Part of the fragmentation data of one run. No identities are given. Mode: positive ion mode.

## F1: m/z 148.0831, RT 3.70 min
{"productMz": [77.044, 79.061, 91.059, 94.071, 95.054, 103.059, 104.060, 105.049, 106.070, 107.074, 117.062, 118.070, 119.074, 120.086, 128.054, 130.070, 131.072, 148.080], "intensity": [61, 35, 88, 143, 57, 433, 58, 145, 999, 45, 79, 114, 52, 145, 49, 781, 56, 686]}

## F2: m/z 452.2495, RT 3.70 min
{"productMz": [86.102, 100.081, 146.086, 147.089, 156.070, 169.139, 180.106, 213.164, 241.159, 259.169], "intensity": [59, 348, 999, 62, 71, 36, 35, 60, 56, 175]}

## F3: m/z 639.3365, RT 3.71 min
{"productMz": [116.076, 120.086, 218.106, 236.117, 263.142, 265.158, 279.136, 293.154, 295.168, 313.179, 323.163, 331.189, 341.173, 349.199, 359.185, 377.194, 470.230, 524.262], "intensity": [305, 249, 204, 999, 859, 239, 191, 189, 369, 430, 260, 322, 225, 681, 169, 404, 159, 174]}

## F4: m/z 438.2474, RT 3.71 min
{"productMz": [86.101, 120.085, 130.091, 145.034, 146.040, 147.048, 204.105, 225.096, 265.090, 290.085, 291.068, 292.206, 320.135, 348.125, 349.128, 419.199, 420.200, 436.225], "intensity": [131, 129, 136, 185, 115, 418, 262, 211, 146, 172, 500, 139, 140, 999, 151, 388, 112, 636]}

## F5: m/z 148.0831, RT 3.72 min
{"productMz": [77.044, 79.060, 91.059, 94.071, 95.054, 103.059, 104.059, 105.049, 106.070, 107.073, 117.061, 118.070, 120.086, 128.055, 130.049, 130.070, 131.073, 148.080], "intensity": [43, 45, 83, 157, 61, 450, 64, 142, 999, 83, 43, 98, 142, 64, 34, 641, 70, 683]}

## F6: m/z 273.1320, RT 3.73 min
{"productMz": [84.086, 120.086, 131.090, 134.063, 144.048, 162.060, 163.062, 201.062], "intensity": [271, 53, 45, 56, 74, 999, 112, 39]}

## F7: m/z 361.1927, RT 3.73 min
{"productMz": [86.102, 93.076, 110.076, 116.076, 120.087, 289.130, 289.165, 290.168], "intensity": [144, 32, 31, 36, 42, 66, 999, 173]}

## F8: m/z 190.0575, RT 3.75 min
{"productMz": [89.045, 116.055, 117.057, 144.049, 145.052, 162.060, 163.065], "intensity": [67, 660, 38, 999, 64, 839, 53]}

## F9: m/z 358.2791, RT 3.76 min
{"productMz": [86.103, 87.105, 107.053, 110.076, 116.075, 120.085, 121.081, 130.074, 132.106, 136.081, 138.096, 153.109, 197.135, 199.184, 227.177, 233.156, 245.188, 289.164], "intensity": [999, 70, 47, 51, 40, 95, 42, 63, 47, 46, 40, 50, 49, 346, 59, 39, 60, 300]}

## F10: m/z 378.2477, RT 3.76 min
{"productMz": [70.071, 84.088, 86.103, 103.059, 120.085, 129.108, 131.091, 144.083, 166.090, 176.112, 185.169, 187.147, 188.079, 217.137, 229.160, 263.141, 304.150, 376.167], "intensity": [262, 107, 486, 111, 999, 107, 111, 102, 163, 116, 201, 202, 102, 183, 107, 334, 137, 180]}

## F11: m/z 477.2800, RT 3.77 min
{"productMz": [86.102, 116.076, 120.086, 121.089, 126.028, 142.127, 143.123, 147.121, 175.116, 187.148, 188.152, 193.127, 215.143, 216.146, 263.142, 264.147, 354.231, 407.228], "intensity": [41, 288, 366, 31, 36, 45, 30, 47, 52, 999, 134, 59, 271, 49, 329, 52, 101, 33]}

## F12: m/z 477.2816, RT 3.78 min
{"productMz": [86.103, 116.076, 120.086, 121.089, 126.027, 142.128, 175.116, 187.149, 188.152, 193.127, 215.143, 216.147, 263.143, 264.147, 354.232, 407.231], "intensity": [83, 286, 417, 40, 33, 46, 31, 999, 116, 40, 280, 33, 287, 65, 73, 33]}

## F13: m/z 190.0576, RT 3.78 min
{"productMz": [89.045, 116.055, 117.059, 144.050, 145.053, 162.060, 163.064], "intensity": [73, 640, 62, 999, 74, 912, 62]}

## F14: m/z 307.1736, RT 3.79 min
{"productMz": [81.076, 91.059, 93.075, 120.086, 124.081, 126.097, 136.080, 138.096, 162.060, 163.062, 164.075, 165.077, 166.091, 174.067, 180.107, 228.050, 229.058, 247.076], "intensity": [65, 69, 81, 99, 137, 118, 551, 532, 999, 86, 961, 77, 153, 78, 156, 179, 113, 80]}

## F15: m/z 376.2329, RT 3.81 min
{"productMz": [72.088, 86.102, 110.076, 120.086, 132.085, 159.098, 166.090, 170.064, 172.119, 180.104, 185.169, 187.093, 217.141, 229.163, 263.143, 264.144, 279.173, 303.146], "intensity": [146, 284, 147, 999, 109, 231, 114, 105, 157, 112, 114, 145, 206, 176, 659, 116, 146, 207]}

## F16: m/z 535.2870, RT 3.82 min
{"productMz": [86.102, 116.076, 120.086, 130.091, 132.071, 136.080, 156.082, 180.108, 225.164, 243.174, 245.154, 246.157, 253.158, 263.143, 264.146, 273.148, 274.151, 435.292], "intensity": [171, 522, 512, 118, 557, 83, 71, 75, 295, 118, 999, 125, 184, 695, 78, 404, 66, 74]}

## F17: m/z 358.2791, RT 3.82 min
{"productMz": [69.077, 84.087, 86.102, 87.105, 96.052, 103.057, 105.075, 120.085, 123.086, 130.069, 130.090, 131.052, 132.107, 147.121, 163.127, 196.103, 199.184, 245.190], "intensity": [72, 93, 999, 82, 91, 93, 125, 132, 77, 82, 86, 73, 83, 76, 92, 86, 375, 179]}

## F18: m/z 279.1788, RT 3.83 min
{"productMz": [69.078, 84.085, 86.102, 87.105, 91.059, 103.058, 107.090, 110.077, 119.085, 120.086, 121.086, 149.067, 166.090, 168.084, 180.102, 189.073, 206.082, 235.080], "intensity": [61, 55, 999, 71, 34, 48, 60, 40, 35, 702, 37, 42, 168, 38, 38, 36, 34, 33]}

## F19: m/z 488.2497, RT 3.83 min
{"productMz": [86.102, 108.050, 120.086, 122.065, 126.060, 138.060, 148.043, 166.054, 167.058, 170.122, 295.168, 341.173], "intensity": [40, 85, 55, 122, 83, 175, 36, 999, 93, 68, 113, 33]}

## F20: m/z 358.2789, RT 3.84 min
{"productMz": [81.077, 84.087, 86.102, 87.105, 93.075, 96.050, 103.061, 105.076, 110.076, 120.085, 130.070, 130.091, 132.109, 147.122, 156.085, 197.100, 199.185, 204.068], "intensity": [90, 152, 999, 107, 93, 223, 110, 242, 97, 114, 99, 284, 133, 124, 119, 98, 363, 139]}

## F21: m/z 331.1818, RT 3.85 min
{"productMz": [259.155, 260.158], "intensity": [999, 97]}

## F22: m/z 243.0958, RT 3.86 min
{"productMz": [103.059, 118.070, 130.070, 145.081, 157.072, 170.075, 172.091, 173.094, 190.101, 198.070, 199.074, 200.085, 216.081, 217.084], "intensity": [54, 55, 116, 194, 46, 264, 999, 72, 44, 814, 87, 107, 664, 57]}

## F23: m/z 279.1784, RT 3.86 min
{"productMz": [81.076, 84.088, 86.102, 105.073, 107.055, 120.085, 130.070, 146.104, 149.066, 155.089, 160.080, 161.065, 166.090, 171.086, 175.120, 198.070, 231.148], "intensity": [43, 49, 999, 50, 52, 766, 61, 82, 78, 45, 44, 51, 342, 43, 43, 60, 50]}

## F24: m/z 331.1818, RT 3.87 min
{"productMz": [137.101, 159.121, 171.121, 185.137, 191.108, 211.152, 213.167, 241.198, 251.183, 257.193, 259.155, 259.208, 260.160, 269.193, 287.204], "intensity": [72, 40, 31, 42, 35, 33, 37, 63, 74, 33, 999, 57, 92, 164, 113]}

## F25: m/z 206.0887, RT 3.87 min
{"productMz": [118.070, 128.054, 132.049, 146.065, 147.069], "intensity": [33, 306, 122, 999, 65]}

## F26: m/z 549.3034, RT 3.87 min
{"productMz": [86.102, 100.081, 116.076, 120.086, 146.086, 147.089, 213.164, 239.179, 241.159, 259.169, 260.172, 263.142, 264.145, 287.164, 288.168, 434.231, 547.329], "intensity": [69, 129, 286, 218, 999, 57, 41, 53, 56, 768, 117, 403, 78, 339, 60, 46, 68]}

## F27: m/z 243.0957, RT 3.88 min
{"productMz": [103.060, 118.070, 130.070, 145.081, 157.070, 170.076, 171.079, 172.091, 173.093, 190.102, 197.087, 198.071, 199.073, 200.085, 216.081, 217.083], "intensity": [62, 41, 129, 224, 56, 286, 31, 999, 82, 45, 37, 877, 75, 128, 701, 66]}

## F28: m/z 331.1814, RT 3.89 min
{"productMz": [109.106, 131.091, 137.101, 145.106, 155.091, 157.107, 159.122, 171.121, 185.138, 211.152, 239.183, 241.199, 251.181, 259.155, 259.210, 260.160, 269.193, 287.204], "intensity": [60, 40, 61, 52, 52, 43, 64, 44, 43, 74, 40, 143, 110, 999, 46, 83, 252, 153]}

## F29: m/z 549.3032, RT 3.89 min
{"productMz": [86.102, 100.081, 116.075, 120.086, 146.086, 147.089, 213.166, 239.180, 241.158, 259.169, 260.174, 263.143, 264.146, 287.164, 288.168, 434.234, 547.326], "intensity": [51, 130, 259, 207, 999, 59, 39, 51, 51, 701, 121, 383, 67, 335, 39, 38, 32]}

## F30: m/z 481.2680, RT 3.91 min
{"productMz": [85.034, 86.101, 110.076, 126.027, 144.106, 149.137, 156.081, 167.149, 180.106, 181.137, 225.164, 231.162, 269.179, 302.146, 320.154, 355.264, 356.246, 357.250], "intensity": [340, 96, 131, 465, 124, 173, 117, 142, 214, 177, 342, 292, 199, 183, 98, 106, 999, 207]}

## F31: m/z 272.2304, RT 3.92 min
{"productMz": [95.089, 105.076, 120.089, 130.070, 131.090, 133.107, 144.087, 145.107, 154.070, 156.084, 168.083, 169.089, 196.115, 214.090, 222.190, 254.215, 255.219, 256.136], "intensity": [56, 54, 49, 68, 94, 49, 138, 53, 48, 54, 184, 50, 76, 58, 187, 999, 66, 59]}

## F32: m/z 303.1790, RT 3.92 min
{"productMz": [74.066, 81.075, 88.082, 120.085, 121.096, 124.080, 131.089, 133.106, 138.095, 144.143, 145.145, 146.100, 154.126, 180.106, 181.107, 192.106, 229.159, 285.220], "intensity": [56, 46, 74, 93, 49, 117, 45, 44, 106, 999, 66, 83, 96, 741, 49, 78, 58, 53]}

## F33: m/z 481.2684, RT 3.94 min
{"productMz": [85.034, 86.102, 110.076, 120.085, 126.027, 144.106, 149.136, 167.146, 180.105, 225.164, 231.163, 269.179, 302.147, 315.182, 355.261, 356.247, 357.248, 479.286], "intensity": [417, 159, 229, 174, 677, 163, 197, 179, 227, 252, 329, 200, 225, 160, 172, 999, 264, 170]}

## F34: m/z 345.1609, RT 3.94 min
{"productMz": [81.076, 105.075, 120.085, 145.107, 159.120, 166.089, 215.130, 221.132, 227.087, 273.134, 274.140, 281.095, 285.161, 287.150, 299.105, 309.091, 327.099, 343.195], "intensity": [51, 59, 50, 70, 49, 114, 66, 57, 48, 999, 204, 110, 48, 94, 154, 128, 106, 75]}

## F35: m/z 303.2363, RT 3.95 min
{"productMz": [84.088, 88.082, 91.060, 107.055, 107.089, 110.078, 120.086, 121.103, 124.081, 138.094, 144.143, 146.065, 146.101, 147.086, 180.106, 192.105, 230.125, 257.133], "intensity": [48, 43, 38, 43, 39, 47, 55, 38, 141, 44, 999, 56, 147, 44, 504, 68, 60, 71]}

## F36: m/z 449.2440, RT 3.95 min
{"productMz": [72.088, 86.102, 110.076, 116.075, 120.085, 130.071, 132.083, 136.082, 144.106, 159.096, 166.090, 180.107, 227.157, 263.140, 272.178, 308.114, 377.216, 378.221], "intensity": [50, 119, 63, 59, 118, 89, 80, 49, 109, 277, 48, 87, 53, 59, 130, 59, 999, 157]}

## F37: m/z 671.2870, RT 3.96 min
{"productMz": [86.101, 120.086, 180.107, 301.156, 343.168, 344.173, 345.176, 466.237, 467.242, 468.249, 546.192, 547.199, 653.263, 669.331], "intensity": [38, 50, 31, 39, 999, 222, 48, 173, 147, 72, 58, 45, 32, 35]}

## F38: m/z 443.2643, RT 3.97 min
{"productMz": [107.054, 130.127, 149.063, 180.106, 206.122, 207.124, 277.193, 278.179, 279.180, 295.205, 296.208], "intensity": [170, 221, 41, 33, 999, 164, 87, 221, 42, 416, 80]}

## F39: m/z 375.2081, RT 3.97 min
{"productMz": [120.085, 303.181, 304.184], "intensity": [32, 999, 120]}

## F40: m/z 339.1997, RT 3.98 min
{"productMz": [122.064, 123.050, 124.081, 130.069, 136.080, 138.097, 150.059, 152.075, 156.108, 164.075, 165.076, 181.101, 182.086, 277.160, 289.158, 323.162], "intensity": [58, 34, 151, 33, 335, 78, 44, 46, 30, 999, 94, 156, 219, 37, 65, 90]}

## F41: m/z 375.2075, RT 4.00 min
{"productMz": [210.130, 273.164, 303.181, 304.184, 375.202], "intensity": [51, 48, 999, 137, 793]}

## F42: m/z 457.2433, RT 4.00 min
{"productMz": [86.102, 107.054, 116.075, 120.086, 126.097, 143.122, 144.106, 145.110, 149.066, 180.107, 199.184, 206.122, 207.125, 229.156, 291.174, 292.159, 309.184, 310.187], "intensity": [76, 228, 41, 42, 273, 132, 270, 56, 58, 106, 91, 999, 157, 117, 149, 177, 490, 116]}

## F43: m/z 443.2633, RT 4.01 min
{"productMz": [107.054, 130.127, 137.063, 149.063, 180.106, 206.092, 206.121, 207.124, 250.147, 267.173, 275.181, 277.191, 278.179, 295.205, 296.210, 301.158, 317.156, 441.244], "intensity": [208, 229, 71, 51, 43, 46, 999, 117, 70, 73, 43, 70, 174, 325, 63, 45, 48, 42]}

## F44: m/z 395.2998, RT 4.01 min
{"productMz": [72.087, 84.088, 86.103, 107.091, 120.087, 121.106, 147.085, 163.081, 175.080, 180.107, 187.149, 271.173, 342.246, 359.273, 360.260, 377.245, 377.282, 393.226], "intensity": [258, 199, 180, 233, 428, 286, 185, 176, 295, 209, 346, 303, 287, 322, 248, 171, 999, 260]}

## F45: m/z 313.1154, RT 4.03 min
{"productMz": [81.076, 84.086, 91.062, 105.076, 107.055, 120.087, 121.033, 145.068, 147.049, 173.062, 219.082, 221.100, 231.084, 249.096, 259.080, 260.085, 277.090, 295.099], "intensity": [57, 60, 54, 51, 999, 129, 74, 223, 108, 136, 102, 150, 306, 312, 164, 84, 552, 127]}

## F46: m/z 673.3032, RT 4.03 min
{"productMz": [343.168, 344.176, 345.179, 468.254, 469.259, 470.261, 534.219, 548.208, 549.209, 550.207, 552.232], "intensity": [403, 999, 220, 40, 260, 79, 32, 264, 92, 31, 70]}

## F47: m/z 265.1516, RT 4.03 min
{"productMz": [91.060, 105.074, 117.075, 119.090, 121.071, 123.085, 125.099, 129.075, 133.068, 135.086, 141.097, 147.086, 149.101, 151.081, 167.112, 201.131, 247.137, 249.152], "intensity": [120, 159, 114, 209, 125, 225, 114, 137, 179, 156, 125, 127, 124, 160, 999, 117, 129, 159]}

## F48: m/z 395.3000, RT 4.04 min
{"productMz": [86.102, 120.085, 121.089, 121.106, 147.086, 151.080, 175.080, 187.147, 201.095, 215.111, 225.169, 243.178, 253.163, 271.172, 342.247, 359.270, 360.258, 377.283], "intensity": [310, 999, 276, 153, 213, 149, 141, 177, 146, 152, 178, 189, 155, 186, 302, 328, 148, 684]}

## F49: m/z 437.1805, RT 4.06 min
{"productMz": [72.087, 206.123, 348.091, 349.073, 366.100, 378.100, 379.104, 380.106, 420.148, 421.149], "intensity": [38, 33, 37, 100, 110, 999, 225, 32, 402, 103]}

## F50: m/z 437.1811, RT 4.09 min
{"productMz": [110.074, 130.091, 133.091, 136.081, 180.107, 181.052, 197.132, 206.120, 348.088, 349.076, 366.100, 378.100, 379.103, 420.147, 421.149, 434.214, 435.199, 435.256], "intensity": [69, 48, 99, 51, 79, 68, 44, 124, 57, 93, 114, 999, 281, 376, 53, 45, 64, 58]}

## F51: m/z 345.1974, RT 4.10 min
{"productMz": [273.171, 274.174], "intensity": [999, 115]}

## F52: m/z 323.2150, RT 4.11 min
{"productMz": [81.076, 95.091, 97.070, 103.080, 119.089, 120.085, 121.105, 130.070, 131.076, 133.107, 135.083, 136.081, 138.097, 160.080, 164.074, 176.081, 182.124, 201.135], "intensity": [76, 94, 88, 203, 127, 64, 82, 103, 999, 123, 62, 128, 92, 194, 107, 69, 269, 66]}

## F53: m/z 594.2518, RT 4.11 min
{"productMz": [126.027, 208.068, 227.146, 229.161, 253.162, 317.229, 335.240, 336.244, 352.161, 353.250, 354.253, 378.175, 460.253, 461.257, 462.261, 478.264, 479.267, 480.265], "intensity": [185, 233, 143, 44, 112, 118, 789, 209, 51, 217, 57, 58, 599, 207, 65, 999, 319, 74]}

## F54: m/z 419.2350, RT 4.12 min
{"productMz": [167.074, 168.079, 347.207, 348.209], "intensity": [72, 30, 999, 154]}

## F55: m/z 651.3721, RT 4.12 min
{"productMz": [86.102, 116.076, 229.160, 263.143, 264.127, 282.137, 311.178, 339.172, 341.187, 359.199, 369.183, 377.208, 387.194, 395.222, 405.206, 423.215, 500.278, 534.219], "intensity": [223, 440, 293, 252, 493, 999, 336, 229, 386, 706, 339, 364, 537, 334, 322, 254, 300, 404]}

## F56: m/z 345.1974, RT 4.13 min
{"productMz": [273.171, 274.174], "intensity": [999, 110]}

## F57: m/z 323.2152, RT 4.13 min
{"productMz": [59.056, 85.071, 103.081, 121.069, 131.075, 132.081, 133.105, 136.078, 138.095, 148.078, 149.084, 150.088, 164.075, 166.090, 176.076, 194.085, 195.089, 232.102], "intensity": [79, 77, 293, 51, 999, 47, 52, 60, 73, 123, 123, 76, 68, 79, 43, 68, 92, 51]}

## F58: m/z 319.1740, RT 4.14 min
{"productMz": [106.070, 124.081, 132.085, 134.065, 135.072, 136.080, 148.080, 149.085, 166.090, 167.094, 176.075, 194.085, 195.089, 231.152, 259.148, 273.163], "intensity": [71, 51, 39, 211, 97, 45, 999, 118, 651, 53, 148, 713, 57, 34, 64, 31]}

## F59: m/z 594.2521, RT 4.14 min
{"productMz": [126.027, 208.068, 227.147, 235.153, 253.163, 317.230, 335.240, 336.243, 352.159, 353.251, 354.254, 378.176, 460.254, 461.256, 462.259, 478.264, 479.267, 480.266], "intensity": [192, 239, 136, 47, 90, 120, 797, 193, 62, 232, 59, 57, 635, 172, 48, 999, 295, 78]}

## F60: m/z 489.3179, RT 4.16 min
{"productMz": [86.102, 116.076, 120.086, 121.089, 229.159, 233.168, 234.172, 261.163, 262.167, 487.349], "intensity": [374, 225, 519, 55, 167, 999, 187, 447, 97, 54]}

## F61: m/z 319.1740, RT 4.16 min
{"productMz": [106.071, 124.079, 132.086, 134.065, 135.072, 136.080, 145.106, 147.121, 148.081, 149.085, 159.121, 166.091, 167.093, 176.075, 194.085, 195.089, 253.199, 259.147], "intensity": [63, 56, 47, 196, 98, 55, 100, 45, 999, 98, 77, 670, 77, 164, 691, 60, 66, 64]}

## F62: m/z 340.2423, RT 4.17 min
{"productMz": [95.092, 103.080, 107.054, 110.075, 117.097, 125.053, 126.059, 130.070, 131.075, 132.080, 134.108, 140.074, 154.092, 164.076, 166.088, 182.085, 271.157, 273.172], "intensity": [74, 250, 87, 54, 57, 58, 55, 185, 999, 64, 50, 76, 100, 81, 76, 262, 143, 317]}

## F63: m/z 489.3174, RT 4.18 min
{"productMz": [86.102, 116.076, 120.086, 121.090, 180.106, 229.159, 233.169, 234.172, 261.164, 262.168, 487.352], "intensity": [342, 229, 559, 56, 31, 170, 999, 228, 426, 68, 38]}

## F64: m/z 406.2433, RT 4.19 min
{"productMz": [82.071, 86.102, 100.081, 112.117, 120.085, 124.116, 126.133, 127.091, 145.105, 166.090, 169.138, 170.140, 211.155, 213.164, 214.168, 279.173, 305.192, 353.245], "intensity": [52, 221, 231, 425, 70, 51, 152, 104, 69, 69, 719, 71, 49, 999, 140, 61, 68, 66]}

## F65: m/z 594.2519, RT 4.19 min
{"productMz": [126.027, 199.152, 208.068, 209.136, 213.168, 227.147, 227.183, 319.245, 335.241, 337.256, 338.260, 352.161, 460.255, 462.270, 463.273, 464.271, 478.263, 480.280], "intensity": [151, 48, 129, 55, 53, 118, 41, 139, 74, 450, 100, 37, 72, 999, 210, 46, 102, 87]}

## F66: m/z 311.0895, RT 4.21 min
{"productMz": [92.055, 108.050, 127.055, 141.058, 154.066, 155.073, 156.016, 156.081, 157.085, 173.063, 218.026, 230.084, 245.107], "intensity": [207, 353, 32, 39, 105, 66, 377, 999, 60, 78, 87, 48, 107]}

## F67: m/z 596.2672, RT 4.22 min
{"productMz": [126.026, 159.121, 199.152, 208.068, 209.137, 213.168, 227.147, 227.184, 241.199, 319.245, 320.248, 337.256, 338.259, 462.270, 463.273, 464.270, 478.264, 480.280], "intensity": [153, 36, 59, 115, 52, 57, 132, 52, 39, 153, 38, 461, 131, 999, 322, 73, 41, 84]}

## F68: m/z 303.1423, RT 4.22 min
{"productMz": [121.106, 124.080, 145.107, 146.065, 148.080, 180.107, 201.142, 212.109, 214.121, 215.087, 228.092, 229.137, 230.139, 242.109, 243.119, 257.132, 258.134, 285.127], "intensity": [54, 69, 55, 327, 71, 146, 76, 92, 65, 98, 120, 417, 66, 63, 164, 999, 100, 142]}

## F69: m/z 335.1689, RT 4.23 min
{"productMz": [212.111, 214.123, 215.086, 215.125, 228.094, 229.102, 229.137, 240.106, 241.100, 242.110, 243.116, 244.121, 255.117, 257.132, 258.133, 285.127, 286.132, 303.141], "intensity": [52, 44, 107, 41, 46, 61, 163, 53, 44, 36, 248, 33, 49, 999, 105, 675, 74, 105]}

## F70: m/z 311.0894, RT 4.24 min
{"productMz": [92.055, 108.050, 110.065, 125.063, 141.058, 154.066, 155.073, 156.016, 156.082, 157.084, 173.062, 218.027, 230.084, 245.107], "intensity": [222, 375, 39, 32, 40, 109, 69, 361, 999, 66, 78, 73, 43, 99]}

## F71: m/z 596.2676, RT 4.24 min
{"productMz": [126.027, 159.121, 199.152, 208.068, 209.136, 213.168, 227.147, 227.183, 241.199, 319.246, 320.248, 337.256, 338.259, 352.161, 462.270, 463.273, 464.271, 480.280], "intensity": [157, 37, 56, 116, 59, 59, 129, 51, 37, 146, 38, 483, 131, 34, 999, 319, 82, 79]}

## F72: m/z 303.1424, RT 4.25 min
{"productMz": [105.075, 107.055, 124.080, 133.068, 138.096, 146.064, 147.085, 148.082, 180.106, 212.109, 215.087, 228.093, 229.137, 243.118, 255.116, 257.132, 258.137, 285.127], "intensity": [140, 148, 168, 126, 179, 999, 149, 137, 515, 134, 160, 161, 429, 209, 171, 940, 132, 142]}

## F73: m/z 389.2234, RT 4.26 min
{"productMz": [317.197, 318.200, 319.064, 323.094, 351.090], "intensity": [999, 157, 41, 50, 41]}

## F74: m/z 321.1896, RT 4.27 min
{"productMz": [83.091, 108.086, 126.097, 134.066, 134.102, 136.080, 137.082, 148.080, 150.096, 151.099, 166.091, 168.106, 178.091, 194.085, 196.101, 233.169, 261.166, 275.180], "intensity": [207, 741, 333, 58, 58, 756, 65, 215, 999, 74, 176, 585, 365, 123, 240, 70, 68, 58]}

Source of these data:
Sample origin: Mus musculus
Mass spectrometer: impact
Health: Chagas disease (infected)
Extract: 50% methanol
Treatment: Trypanosoma cruzi infection (CL+Luc)
Infection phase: post
Material: feces
Method: LC-MS C18 positive ESI, maXis Impact
Latitude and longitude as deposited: 32.84 N, 117.26 W
Time: day 24 post-infection
Keywords: Chagas, fecal, Trypanosoma cruzi
Accession: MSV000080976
